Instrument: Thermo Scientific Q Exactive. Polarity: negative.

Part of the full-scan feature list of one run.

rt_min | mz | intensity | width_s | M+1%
15.33 | 96.939 | 6.1e5 | 2 | -
15.33 | 74.025 | 4.5e5 | 1 | -
15.34 | 97.001 | 5.6e5 | 2 | -
15.34 | 96.940 | 4.9e5 | 1 | -
15.35 | 74.025 | 4.5e5 | 3 | -
15.36 | 96.939 | 6.2e5 | 4 | -
15.38 | 97.000 | 6.3e5 | 1 | -
15.38 | 97.006 | 2.2e5 | 7 | -
15.39 | 96.933 | 2.3e5 | 13 | -
15.40 | 96.940 | 5.9e5 | 1 | -
15.41 | 97.000 | 5.6e5 | 2 | -
15.43 | 96.939 | 6.0e5 | 2 | -
15.43 | 132.868 | 4.2e5 | 21 | -
15.43 | 74.025 | 4.5e5 | 4 | -
15.44 | 96.940 | 5.5e5 | 2 | -
15.44 | 96.940 | 5.4e5 | 2 | -
15.44 | 97.001 | 5.2e5 | 2 | -
15.46 | 96.934 | 2.2e5 | 4 | -
15.47 | 96.939 | 6.2e5 | 2 | -
15.48 | 134.865 | 2.4e5 | 19 | -
15.48 | 74.025 | 4.3e5 | 3 | -
15.49 | 97.000 | 6.2e5 | 6 | -
15.50 | 96.939 | 6.6e5 | 2 | -
15.52 | 114.936 | 5.9e5 | 163 | -
15.52 | 97.000 | 6.4e5 | 2 | -
15.52 | 96.940 | 4.1e5 | 2 | -
15.52 | 106.041 | 3.4e5 | 1 | -
15.54 | 96.939 | 6.9e5 | 5 | -
15.54 | 74.025 | 4.6e5 | 3 | -
15.55 | 123.902 | 8.2e5 | 131 | -
15.55 | 96.999 | 4.9e5 | 3 | -
15.59 | 116.935 | 2.8e5 | 146 | -
15.60 | 125.900 | 3.0e5 | 41 | -
15.63 | 97.000 | 7.4e5 | 3 | -
15.63 | 74.025 | 4.4e5 | 2 | -
15.64 | 97.001 | 6.9e5 | 1 | -
15.65 | 96.933 | 2.8e5 | 9 | -
15.65 | 134.047 | 2.5e5 | 56 | -
15.68 | 97.000 | 7.7e5 | 3 | -
15.69 | 97.007 | 2.4e5 | 4 | -
15.72 | 97.006 | 3.0e5 | 4 | -
15.73 | 97.001 | 6.2e5 | 2 | -
15.74 | 96.933 | 3.1e5 | 3 | -
15.75 | 96.939 | 8.8e5 | 3 | -
15.75 | 105.989 | 1.6e6 | 198 | -
15.75 | 97.007 | 2.4e5 | 2 | -
15.77 | 106.041 | 2.1e5 | 2 | -
15.77 | 97.006 | 3.0e5 | 3 | -
15.79 | 136.892 | 1.5e6 | 1 | -
15.79 | 132.946 | 9.4e5 | 1 | -
15.79 | 98.967 | 8.9e5 | 1 | -
15.79 | 132.868 | 6.7e5 | 1 | -
15.79 | 135.895 | 5.9e5 | 1 | -
15.79 | 154.928 | 2.5e5 | 1 | -
15.79 | 132.900 | 2.4e5 | 1 | -
15.80 | 96.933 | 3.3e5 | 3 | -
15.80 | 197.895 | 2.8e5 | 66 | -
15.82 | 119.017 | 1.1e6 | 4 | -
15.82 | 96.939 | 9.5e5 | 4 | -
15.82 | 96.933 | 3.3e5 | 2 | -
15.83 | 97.006 | 3.3e5 | 4 | -
15.85 | 97.000 | 9.6e5 | 3 | -
15.85 | 74.025 | 4.1e5 | 2 | -
15.85 | 96.933 | 3.5e5 | 2 | -
15.86 | 119.017 | 1.1e6 | 7 | -
15.86 | 111.009 | 5.1e5 | 93 | -
15.87 | 97.001 | 9.2e5 | 3 | -
15.88 | 75.009 | 1.2e6 | 190 | -
15.88 | 96.938 | 7.7e5 | 3 | -
15.88 | 97.006 | 3.2e5 | 3 | -
15.90 | 96.933 | 3.5e5 | 1 | -
15.91 | 97.007 | 3.4e5 | 2 | -
15.93 | 134.895 | 1.5e6 | 1 | -
15.93 | 136.892 | 4.8e5 | 1 | -
15.93 | 98.967 | 4.1e5 | 1 | -
15.93 | 96.939 | 1.0e6 | 6 | -
15.94 | 194.937 | 3.3e5 | 68 | -
15.95 | 292.924 | 1.2e6 | 46 | -
15.95 | 105.038 | 1.1e6 | 186 | -
15.99 | 74.025 | 3.9e5 | 1 | 6
15.99 | 96.933 | 3.6e5 | 8 | -
15.99 | 119.017 | 1.1e6 | 3 | -
16.00 | 97.000 | 9.9e5 | 5 | -
16.00 | 96.939 | 9.9e5 | 2 | -
16.02 | 97.001 | 9.5e5 | 1 | -
16.02 | 96.940 | 7.6e5 | 1 | -
16.03 | 74.025 | 4.0e5 | 2 | 5
16.04 | 97.006 | 3.6e5 | 5 | -
16.05 | 74.025 | 3.8e5 | 10 | -
16.05 | 96.932 | 3.0e5 | 2 | -
16.06 | 412.883 | 3.2e5 | 50 | -
16.06 | 334.880 | 2.8e5 | 61 | -
16.07 | 119.017 | 1.1e6 | 5 | -
16.07 | 96.940 | 9.2e5 | 2 | -
16.07 | 87.009 | 6.7e5 | 164 | -
16.09 | 122.033 | 2.2e5 | 2 | -
16.09 | 96.939 | 1.0e6 | 2 | -
16.09 | 96.933 | 3.5e5 | 3 | -
16.11 | 97.000 | 1.0e6 | 6 | -
16.11 | 96.933 | 2.7e5 | 1 | -
16.13 | 96.940 | 7.6e5 | 2 | -
16.14 | 119.017 | 1.2e6 | 11 | -
16.14 | 98.972 | 4.0e5 | 35 | -
16.14 | 96.933 | 3.4e5 | 2 | -
16.16 | 96.932 | 2.5e5 | 2 | -
16.16 | 97.007 | 3.1e5 | 3 | -
16.18 | 96.939 | 9.2e5 | 4 | -
16.19 | 97.000 | 9.3e5 | 3 | -
16.19 | 97.006 | 3.3e5 | 3 | -
16.20 | 129.056 | 7.0e5 | 176 | -
16.20 | 96.932 | 2.5e5 | 2 | -
16.21 | 96.933 | 3.3e5 | 2 | -
16.22 | 123.902 | 3.5e5 | 27 | -
16.24 | 97.006 | 3.2e5 | 5 | -
16.26 | 96.933 | 3.0e5 | 2 | -
16.27 | 96.940 | 8.3e5 | 4 | -
16.28 | 96.939 | 8.8e5 | 10 | -
16.29 | 97.000 | 9.2e5 | 9 | -
16.29 | 222.135 | 3.8e5 | 30 | 10
16.31 | 74.025 | 3.9e5 | 7 | -
16.31 | 122.033 | 2.2e5 | 3 | -
16.32 | 101.024 | 5.3e5 | 162 | -
16.32 | 92.975 | 2.5e5 | 170 | -
16.36 | 96.933 | 2.9e5 | 9 | -
16.39 | 96.940 | 6.4e5 | 2 | -
16.40 | 119.017 | 1.3e6 | 11 | -
16.42 | 96.940 | 7.3e5 | 3 | -
16.43 | 74.025 | 3.8e5 | 9 | -
16.44 | 96.939 | 7.7e5 | 3 | -
16.45 | 96.933 | 2.6e5 | 7 | -
16.46 | 97.000 | 7.5e5 | 3 | -
16.49 | 97.000 | 7.2e5 | 2 | -
16.50 | 97.006 | 2.5e5 | 6 | -
16.50 | 119.017 | 1.3e6 | 7 | -
16.50 | 115.040 | 9.8e5 | 193 | -
16.52 | 96.939 | 7.0e5 | 2 | -
16.53 | 96.938 | 5.8e5 | 1 | -
16.53 | 274.873 | 3.6e5 | 32 | -
16.54 | 96.940 | 6.9e5 | 2 | -
16.56 | 97.000 | 7.1e5 | 3 | -
16.59 | 96.939 | 6.7e5 | 5 | -
16.60 | 254.913 | 9.5e5 | 75 | -
16.60 | 314.881 | 2.9e5 | 37 | -
16.62 | 97.000 | 6.6e5 | 4 | -
16.63 | 96.933 | 2.3e5 | 7 | -
16.66 | 96.933 | 2.1e5 | 2 | -
16.68 | 97.006 | 2.2e5 | 4 | -
16.69 | 194.906 | 1.3e6 | 28 | -
16.69 | 96.939 | 6.3e5 | 2 | -
16.69 | 252.924 | 2.7e5 | 23 | -
16.69 | 96.999 | 2.5e5 | 3 | -
16.69 | 195.906 | 2.2e5 | 25 | -
16.69 | 156.998 | 4.8e5 | 193 | -
16.72 | 97.000 | 6.3e5 | 9 | -
16.72 | 76.970 | 3.0e5 | 21 | -
16.74 | 272.884 | 2.3e5 | 23 | -
16.75 | 95.980 | 3.9e5 | 48 | -
16.76 | 134.895 | 9.1e5 | 1 | -
16.76 | 136.892 | 3.1e5 | 1 | -
16.76 | 96.940 | 5.8e5 | 2 | -
16.77 | 119.017 | 1.5e6 | 14 | -
16.77 | 140.963 | 4.1e5 | 3 | -
16.78 | 156.001 | 7.2e5 | 200 | -
16.78 | 235.954 | 3.1e5 | 4 | -
16.78 | 76.970 | 3.1e5 | 2 | -
16.79 | 119.017 | 1.4e6 | 2 | -
16.79 | 96.939 | 5.3e5 | 5 | -
16.80 | 97.000 | 5.7e5 | 4 | -
16.80 | 140.964 | 1.0e6 | 2 | -
16.80 | 141.071 | 8.6e5 | 2 | -
16.81 | 95.980 | 3.5e5 | 10 | -
16.82 | 103.040 | 3.2e5 | 11 | -
16.83 | 120.038 | 5.7e5 | 397 | -
16.83 | 97.000 | 5.0e5 | 3 | -
16.83 | 120.035 | 4.7e5 | 206 | -
16.83 | 106.041 | 7.3e5 | 1 | -
16.83 | 83.025 | 2.9e5 | 48 | -
16.84 | 119.017 | 1.4e6 | 2 | -
16.85 | 116.973 | 5.6e5 | 3 | -
16.85 | 74.025 | 3.5e5 | 6 | -
16.86 | 96.940 | 4.5e5 | 3 | -
16.86 | 276.950 | 2.9e5 | 10 | -
16.86 | 144.975 | 5.3e5 | 10 | -
16.86 | 97.001 | 4.0e5 | 3 | -
16.86 | 115.077 | 3.2e5 | 61 | -
16.87 | 116.973 | 8.8e5 | 2 | -
16.87 | 87.009 | 5.8e5 | 12 | -
16.87 | 100.986 | 7.3e5 | 12 | -
16.87 | 162.960 | 6.5e5 | 7 | -
16.87 | 188.939 | 3.0e5 | 8 | -
16.87 | 228.932 | 2.8e5 | 6 | -
16.88 | 176.984 | 1.7e6 | 12 | -
16.88 | 126.905 | 1.5e6 | 11 | -
16.88 | 240.947 | 4.1e5 | 7 | -
16.88 | 96.939 | 3.7e5 | 5 | -
16.88 | 96.999 | 3.0e5 | 1 | -
16.88 | 299.006 | 2.3e5 | 11 | -
16.90 | 86.000 | 5.8e5 | 4 | -
16.90 | 196.983 | 3.4e5 | 13 | -
16.90 | 158.939 | 3.1e5 | 3 | -
16.90 | 220.945 | 3.0e5 | 7 | -
16.90 | 302.948 | 2.4e5 | 6 | -
16.90 | 298.932 | 6.5e5 | 10 | -
16.90 | 129.056 | 6.5e5 | 14 | -
16.90 | 310.935 | 3.2e5 | 6 | -
16.90 | 117.929 | 2.5e5 | 2 | -
16.91 | 172.958 | 1.4e6 | 6 | -
16.91 | 262.955 | 8.3e5 | 11 | -
16.91 | 380.935 | 4.0e5 | 12 | -
16.91 | 154.947 | 3.2e5 | 4 | -
16.91 | 145.971 | 2.3e5 | 3 | -
16.92 | 270.943 | 8.7e5 | 8 | -
16.92 | 101.981 | 7.0e5 | 4 | -
16.92 | 258.987 | 5.9e5 | 12 | -
16.92 | 98.974 | 3.0e5 | 8 | -
16.92 | 116.973 | 1.4e6 | 3 | -
16.92 | 352.946 | 9.5e5 | 9 | -
16.93 | 119.017 | 1.4e6 | 5 | -
16.93 | 106.041 | 9.5e5 | 2 | -
16.93 | 200.955 | 8.7e5 | 20 | -
16.93 | 304.940 | 5.6e5 | 10 | -
16.93 | 180.931 | 2.6e5 | 5 | -
16.93 | 216.060 | 2.5e5 | 3 | -
16.93 | 118.970 | 4.8e5 | 6 | -
16.93 | 232.979 | 3.8e5 | 5 | -
16.93 | 98.975 | 2.6e5 | 9 | -
16.93 | 466.954 | 2.3e5 | 3 | -
16.94 | 412.967 | 2.9e5 | 9 | -
16.94 | 142.073 | 3.5e5 | 5 | -
16.94 | 99.038 | 3.2e5 | 7 | -
16.94 | 369.981 | 2.4e5 | 5 | -
16.95 | 434.949 | 8.6e5 | 11 | -
16.95 | 329.988 | 7.1e5 | 19 | -
16.95 | 196.994 | 4.8e5 | 6 | -
16.95 | 134.048 | 2.6e5 | 9 | -
16.95 | 122.022 | 8.0e5 | 37 | -
16.95 | 100.010 | 5.2e5 | 21 | -
16.95 | 384.951 | 2.4e5 | 8 | -
16.96 | 181.089 | 2.8e5 | 8 | -
16.96 | 470.925 | 2.2e5 | 9 | -
16.97 | 74.024 | 2.9e5 | 2 | -
16.97 | 516.952 | 8.1e5 | 12 | -
16.97 | 594.990 | 2.5e5 | 2 | -
16.97 | 335.082 | 2.4e5 | 4 | -
16.98 | 344.959 | 6.6e5 | 16 | -
16.98 | 143.071 | 3.4e5 | 63 | -
16.98 | 248.986 | 2.4e5 | 12 | -
16.98 | 223.129 | 1.1e6 | 6 | -
16.98 | 468.946 | 7.0e5 | 18 | -
16.98 | 247.985 | 6.5e5 | 14 | -
16.98 | 386.943 | 5.7e5 | 14 | 39
16.98 | 305.198 | 5.5e5 | 3 | -
16.98 | 402.917 | 2.3e5 | 9 | -
16.99 | 138.988 | 2.9e5 | 4 | -
16.99 | 141.966 | 3.8e5 | 8 | -
16.99 | 180.932 | 3.2e5 | 7 | -
16.99 | 386.781 | 2.7e5 | 3 | -
16.99 | 557.953 | 2.6e5 | 1 | -
16.99 | 227.087 | 2.3e5 | 2 | -
16.99 | 304.817 | 2.3e5 | 2 | -
16.99 | 262.875 | 2.2e5 | 4 | -
16.99 | 139.730 | 2.1e5 | 4 | -
17.00 | 223.124 | 1.2e6 | 2 | -
17.00 | 304.850 | 6.0e5 | 6 | -
17.00 | 82.003 | 4.9e5 | 5 | -
17.00 | 227.005 | 4.4e5 | 9 | -
17.00 | 83.025 | 3.0e5 | 2 | -
17.00 | 442.964 | 2.7e5 | 4 | -
17.00 | 554.013 | 2.3e5 | 4 | -
17.00 | 548.957 | 2.2e5 | 6 | -
17.00 | 544.941 | 2.1e5 | 2 | -
17.00 | 98.025 | 2.1e5 | 1 | -
17.00 | 106.041 | 7.0e5 | 4 | -
17.00 | 166.984 | 6.1e5 | 9 | -
17.00 | 483.966 | 4.1e5 | 2 | -
17.00 | 99.038 | 3.2e5 | 5 | -
17.01 | 223.150 | 4.1e5 | 4 | -
17.01 | 305.230 | 2.6e5 | 4 | -
17.01 | 140.888 | 6.4e5 | 6 | -
17.01 | 720.950 | 2.6e5 | 4 | -
17.01 | 330.989 | 2.4e5 | 9 | -
17.01 | 622.917 | 2.1e5 | 3 | -
17.02 | 224.999 | 9.2e5 | 38 | -
17.02 | 222.892 | 5.1e5 | 6 | -
17.02 | 141.966 | 4.8e5 | 5 | -
17.02 | 304.820 | 3.5e5 | 1 | -
17.02 | 180.932 | 3.0e5 | 2 | -
17.02 | 262.877 | 2.8e5 | 2 | -
17.02 | 424.982 | 2.8e5 | 3 | -
17.02 | 342.979 | 1.6e6 | 57 | -
17.02 | 304.854 | 9.8e5 | 3 | -
17.02 | 494.970 | 5.9e5 | 12 | -
17.02 | 306.019 | 3.9e5 | 4 | -
17.03 | 75.009 | 9.8e5 | 14 | -
17.03 | 180.038 | 4.3e5 | 9 | -
17.03 | 553.959 | 2.8e5 | 2 | -
17.03 | 222.911 | 1.2e6 | 2 | -
17.03 | 223.148 | 5.9e5 | 3 | -
17.03 | 120.017 | 4.6e5 | 6 | -
17.03 | 181.035 | 3.7e5 | 7 | -
17.03 | 305.229 | 3.6e5 | 2 | -
17.03 | 261.979 | 3.3e5 | 13 | -
17.03 | 429.024 | 2.6e5 | 6 | -
17.03 | 263.147 | 2.3e5 | 1 | -
17.04 | 197.049 | 7.2e5 | 11 | -
17.04 | 304.848 | 6.1e5 | 2 | -
17.04 | 82.003 | 5.0e5 | 2 | -
17.04 | 638.947 | 3.6e5 | 6 | -
17.04 | 295.089 | 7.2e5 | 18 | -
17.04 | 387.271 | 5.8e5 | 2 | -
17.04 | 798.045 | 2.8e5 | 1 | -
17.04 | 833.484 | 2.2e5 | 5 | -
17.04 | 389.291 | 2.1e5 | 5 | -
17.05 | 305.195 | 1.2e6 | 4 | 8
17.05 | 263.150 | 2.7e5 | 2 | -
17.05 | 201.020 | 2.6e5 | 3 | -
17.05 | 594.962 | 2.5e5 | 2 | -
17.05 | 659.978 | 2.2e5 | 11 | -
17.05 | 534.995 | 2.3e5 | 2 | -
17.05 | 320.971 | 2.2e5 | 2 | -
17.06 | 222.892 | 6.7e5 | 4 | -
17.06 | 377.092 | 5.1e5 | 9 | -
17.06 | 770.947 | 2.7e5 | 2 | -
17.06 | 141.966 | 5.9e5 | 5 | -
17.06 | 307.998 | 4.0e5 | 8 | -
17.06 | 265.075 | 3.6e5 | 6 | -
17.06 | 136.991 | 2.8e5 | 70 | -
17.06 | 669.968 | 2.7e5 | 2 | -
17.07 | 681.961 | 3.3e5 | 2 | -
17.07 | 106.041 | 9.1e5 | 1 | -
17.07 | 83.025 | 5.3e5 | 2 | -
17.07 | 128.005 | 3.9e5 | 14 | -
17.07 | 262.877 | 2.8e5 | 4 | -
17.08 | 304.852 | 1.6e6 | 3 | -
17.08 | 576.973 | 6.6e5 | 23 | -
17.08 | 82.003 | 4.9e5 | 3 | -
17.08 | 721.959 | 3.8e5 | 4 | -
17.08 | 616.995 | 3.7e5 | 3 | -
17.08 | 156.006 | 2.7e5 | 4 | -
17.08 | 544.941 | 2.2e5 | 2 | -
17.08 | 658.976 | 1.2e6 | 28 | -
17.08 | 504.971 | 1.0e6 | 6 | -
17.08 | 598.955 | 9.3e5 | 16 | -
17.08 | 386.781 | 8.3e5 | 3 | -
17.08 | 225.995 | 6.2e5 | 6 | -
17.08 | 463.969 | 4.7e5 | 9 | -
17.08 | 565.969 | 4.4e5 | 5 | -
17.08 | 616.986 | 3.7e5 | 3 | -
17.08 | 390.001 | 3.5e5 | 6 | -
17.08 | 554.490 | 3.3e5 | 2 | -
17.08 | 557.953 | 3.2e5 | 2 | -
17.08 | 468.703 | 3.1e5 | 4 | -
17.08 | 155.033 | 3.0e5 | 5 | -
17.08 | 462.938 | 2.8e5 | 2 | -
17.08 | 674.950 | 2.2e5 | 5 | -
17.08 | 344.810 | 2.2e5 | 5 | -
17.08 | 592.974 | 2.1e5 | 2 | -
17.09 | 471.985 | 5.0e5 | 5 | -
17.09 | 524.967 | 3.6e5 | 2 | -
17.09 | 763.961 | 2.8e5 | 2 | -
17.09 | 781.001 | 2.6e5 | 2 | -
17.09 | 651.012 | 2.4e5 | 2 | -
17.09 | 615.954 | 2.4e5 | 5 | -
17.09 | 472.004 | 2.2e5 | 2 | -
17.09 | 640.458 | 2.2e5 | 4 | -
17.09 | 545.972 | 1.1e6 | 17 | -
17.09 | 521.969 | 4.7e5 | 2 | -
17.09 | 720.950 | 2.8e5 | 7 | -
17.09 | 717.966 | 2.8e5 | 3 | -
17.09 | 179.976 | 2.8e5 | 2 | -
17.09 | 203.033 | 2.4e5 | 4 | -
17.09 | 239.997 | 2.4e5 | 7 | -
17.10 | 512.986 | 1.2e6 | 6 | -
17.10 | 447.967 | 2.7e5 | 6 | -
17.10 | 422.969 | 2.2e5 | 4 | -
17.10 | 729.946 | 2.1e5 | 3 | -
17.10 | 674.978 | 2.2e5 | 3 | -
17.10 | 732.014 | 2.2e5 | 2 | -
17.11 | 639.956 | 4.4e5 | 6 | -
17.11 | 389.006 | 4.2e5 | 6 | -
17.11 | 244.113 | 2.8e5 | 2 | -
17.11 | 340.990 | 2.3e5 | 5 | -
17.11 | 82.003 | 5.3e5 | 4 | -
17.11 | 143.071 | 2.3e5 | 2 | -
17.12 | 804.462 | 3.8e5 | 2 | -
17.12 | 118.970 | 9.5e5 | 22 | -
17.12 | 604.516 | 4.2e5 | 1 | -
17.12 | 513.488 | 3.6e5 | 6 | -
17.13 | 222.895 | 5.2e5 | 4 | -
17.13 | 721.959 | 5.2e5 | 3 | -
17.13 | 304.824 | 4.6e5 | 4 | -
17.13 | 534.995 | 2.9e5 | 3 | -
17.13 | 529.969 | 2.6e5 | 4 | -
17.13 | 361.993 | 2.4e5 | 2 | -
17.13 | 680.958 | 1.4e6 | 27 | 19
17.13 | 386.789 | 8.9e5 | 8 | -
17.13 | 141.145 | 7.5e5 | 4 | -
17.13 | 862.505 | 4.2e5 | 2 | -
17.13 | 534.981 | 3.9e5 | 5 | -
17.13 | 283.962 | 3.6e5 | 4 | -
